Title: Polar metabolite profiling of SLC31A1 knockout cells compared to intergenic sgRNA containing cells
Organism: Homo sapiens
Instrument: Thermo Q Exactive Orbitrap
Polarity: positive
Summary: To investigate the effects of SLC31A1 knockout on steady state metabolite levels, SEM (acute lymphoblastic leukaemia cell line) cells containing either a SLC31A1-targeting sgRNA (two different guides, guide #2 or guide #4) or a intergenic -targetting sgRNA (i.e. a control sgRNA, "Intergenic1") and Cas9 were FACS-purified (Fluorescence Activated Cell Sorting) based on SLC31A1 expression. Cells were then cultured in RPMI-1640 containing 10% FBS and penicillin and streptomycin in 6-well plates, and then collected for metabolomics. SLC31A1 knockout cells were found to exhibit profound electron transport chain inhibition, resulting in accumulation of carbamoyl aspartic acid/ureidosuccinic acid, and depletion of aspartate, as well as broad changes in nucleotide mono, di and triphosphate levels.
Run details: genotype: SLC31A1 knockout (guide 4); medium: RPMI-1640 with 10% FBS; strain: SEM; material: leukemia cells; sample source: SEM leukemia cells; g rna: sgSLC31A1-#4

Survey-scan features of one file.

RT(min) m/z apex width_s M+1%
7.29 406.133 2.2e5 7 -
7.29 168.069 2.2e5 25 -
7.31 137.035 1.7e6 10 -
7.31 326.070 6.8e5 20 -
7.31 244.093 3.7e5 14 -
7.31 329.134 3.0e5 41 -
7.31 320.133 2.5e5 12 -
7.33 169.097 1.4e6 13 -
7.33 390.138 3.5e5 6 -
7.33 197.044 2.7e5 12 -
7.33 235.071 2.2e5 7 -
7.35 116.076 2.1e6 13 -
7.35 378.139 2.6e5 16 -
7.37 327.158 6.9e5 15 -
7.37 116.102 4.9e5 9 -
7.37 116.057 4.8e5 13 -
7.38 231.134 3.7e5 15 -
7.38 424.144 3.3e5 15 -
7.40 157.097 2.1e6 13 -
7.40 121.087 7.2e5 10 -
7.40 183.995 4.9e5 15 -
7.40 123.040 4.4e5 38 -
7.40 170.096 2.3e5 17 -
7.40 149.060 2.2e5 47 -
7.42 354.201 2.8e5 12 -
7.42 124.089 2.8e5 8 -
7.42 207.124 2.8e5 40 -
7.42 191.164 2.7e5 97 -
7.42 161.056 2.6e5 10 -
7.44 288.118 1.9e6 10 13
7.44 101.071 1.0e6 8 -
7.44 241.154 9.5e5 16 -
7.44 112.087 8.9e5 7 -
7.44 116.035 8.5e5 6 -
7.44 116.077 8.1e5 13 -
7.44 122.080 6.3e5 13 -
7.44 148.039 3.6e5 14 -
7.44 163.111 3.4e5 13 -
7.46 129.066 2.1e6 12 -
7.46 117.068 1.5e6 9 -
7.46 294.132 3.1e5 8 -
7.46 108.044 2.4e5 8 -
7.46 300.118 2.3e5 13 -
7.46 80.013 2.2e5 7 -
7.48 120.044 2.1e6 12 -
7.48 161.071 6.2e5 14 -
7.48 246.108 2.6e5 22 -
7.48 381.136 2.3e5 7 -
7.48 82.052 2.3e5 6 -
7.50 184.049 5.6e5 15 -
7.52 189.123 4.9e5 13 -
7.52 250.051 2.5e5 25 -
7.54 211.071 9.9e5 28 -
7.54 202.082 8.4e5 9 -
7.54 116.105 6.0e5 7 -
7.54 196.072 4.7e5 12 -
7.56 171.149 1.2e6 739 -
7.56 262.139 1.1e6 31 -
7.56 205.118 9.9e5 16 -
7.56 95.024 7.7e5 10 -
7.56 248.089 2.8e5 8 -
7.56 286.103 2.4e5 10 -
7.56 136.060 2.4e5 11 -
7.56 173.045 2.4e5 12 -
7.58 113.035 2.1e6 9 -
7.58 148.060 1.5e6 12 -
7.58 266.087 1.2e6 20 12
7.58 271.042 4.4e5 7 -
7.58 261.071 3.0e5 20 -
7.58 265.103 2.3e5 7 -
7.58 245.065 2.2e5 21 -
7.60 203.055 1.1e6 21 -
7.60 130.159 5.2e5 132 -
7.60 249.060 4.9e5 10 -
7.60 373.073 2.2e5 9 -
7.61 269.113 1.7e6 30 20
7.61 230.186 8.2e5 17 -
7.61 144.096 4.4e5 9 -
7.61 212.084 3.3e5 17 -
7.61 188.068 3.0e5 14 -
7.63 156.074 1.5e6 10 -
7.63 127.076 1.5e6 13 -
7.63 123.044 1.4e6 10 -
7.63 188.101 1.1e6 11 -
7.63 122.081 1.1e6 10 -
7.63 124.087 9.4e5 146 -
7.63 147.044 7.5e5 11 -
7.63 142.096 4.9e5 11 -
7.63 173.081 4.1e5 16 -
7.63 118.065 2.9e5 20 -
7.63 129.092 2.4e5 8 -
7.63 215.094 2.4e5 13 -
7.63 207.076 2.3e5 21 -
7.65 194.056 9.3e5 14 -
7.65 151.050 8.0e5 11 -
7.65 119.049 7.5e5 11 -
7.65 359.108 6.8e5 16 -
7.65 229.155 3.0e5 9 -
7.67 227.055 4.6e5 17 -
7.67 160.097 2.9e5 49 -
7.67 276.998 2.3e5 10 -
7.67 187.060 2.2e5 17 -
7.69 178.050 4.1e5 11 -
7.69 209.011 2.6e5 9 -
7.71 341.097 6.2e5 13 -
7.71 258.988 3.3e5 8 -
7.71 347.096 3.2e5 21 -
7.71 371.108 2.5e5 20 -
7.71 168.138 2.3e5 31 -
7.73 189.078 1.4e6 8 -
7.73 238.072 8.5e5 15 -
7.73 217.118 6.2e5 25 -
7.73 254.032 5.7e5 8 -
7.73 305.086 5.4e5 34 -
7.73 189.075 4.9e5 13 -
7.73 218.079 4.2e5 10 -
7.73 243.028 4.1e5 15 -
7.73 189.098 4.0e5 13 -
7.73 165.051 2.8e5 14 -
7.73 272.043 2.3e5 8 -
7.73 142.074 2.1e5 7 -
7.75 124.063 1.4e6 14 -
7.75 190.084 1.1e6 13 -
7.75 197.092 9.8e5 13 -
7.75 209.092 8.1e5 11 -
7.75 163.006 7.4e5 10 -
7.75 344.133 2.6e5 14 -
7.75 680.477 2.2e5 18 -
7.77 255.016 3.1e5 10 -
7.77 329.134 3.1e5 22 -
7.79 172.073 3.0e5 9 -
7.79 303.099 2.9e5 9 -
7.81 142.134 4.1e5 59 -
7.81 400.174 3.4e5 10 -
7.81 317.134 3.1e5 55 -
7.81 217.073 2.9e5 9 -
7.82 248.113 1.3e6 32 -
7.82 217.071 5.0e5 18 -
7.82 415.134 4.2e5 62 -
7.82 189.158 3.4e5 14 -
7.82 267.064 3.0e5 6 -
7.82 277.074 2.7e5 13 -
7.82 235.129 2.6e5 30 -
7.82 388.123 2.4e5 17 -
7.84 137.071 1.3e6 29 -
7.84 174.040 1.1e6 25 -
7.84 172.133 1.1e6 138 -
7.84 347.144 3.1e5 14 -
7.84 223.117 2.9e5 11 -
7.84 187.043 2.5e5 18 -
7.84 334.124 2.2e5 10 -
7.86 227.066 4.8e5 17 -
7.86 240.050 3.0e5 34 -
7.86 297.071 2.2e5 7 -
7.88 294.054 1.5e6 224 -
7.88 413.139 5.7e5 13 -
7.88 316.064 4.5e5 13 -
7.88 342.081 3.4e5 37 -
7.88 200.067 3.1e5 7 -
7.88 166.098 2.7e5 11 -
7.88 242.102 2.5e5 13 -
7.88 239.066 2.5e5 15 -
7.90 208.045 1.6e6 30 -
7.90 177.087 1.5e6 15 -
7.90 269.076 7.2e5 36 -
7.90 212.106 5.1e5 28 -
7.90 160.133 3.1e5 6 -
7.90 272.113 2.9e5 18 -
7.90 310.092 2.9e5 31 -
7.90 157.033 2.7e5 13 -
7.90 287.095 2.4e5 10 -
7.90 279.159 2.4e5 26 -
7.90 303.069 2.3e5 18 -
7.92 230.027 1.9e6 24 -
7.92 212.085 5.4e5 28 -
7.92 276.118 4.2e5 17 -
7.92 162.040 4.0e5 28 -
7.92 213.094 3.8e5 7 -
7.92 74.096 3.6e5 101 -
7.92 398.129 3.5e5 25 -
7.92 134.081 2.9e5 20 -
7.92 426.123 2.4e5 10 -
7.94 216.048 1.2e6 10 -
7.94 212.087 6.9e5 13 -
7.94 296.097 6.5e5 23 -
7.94 389.118 5.9e5 18 -
7.94 295.092 4.0e5 79 -
7.94 285.071 2.9e5 22 -
7.94 334.053 2.8e5 7 -
7.94 396.149 2.7e5 9 -
7.94 198.040 2.3e5 13 -
7.94 204.106 2.2e5 12 -
7.96 318.080 1.2e6 17 -
7.96 232.129 9.1e5 29 -
7.96 267.119 6.3e5 9 -
7.96 193.061 6.2e5 14 -
7.96 144.102 6.0e5 13 -
7.96 228.098 5.0e5 13 -
7.96 212.103 4.7e5 26 -
7.96 275.100 3.0e5 6 -
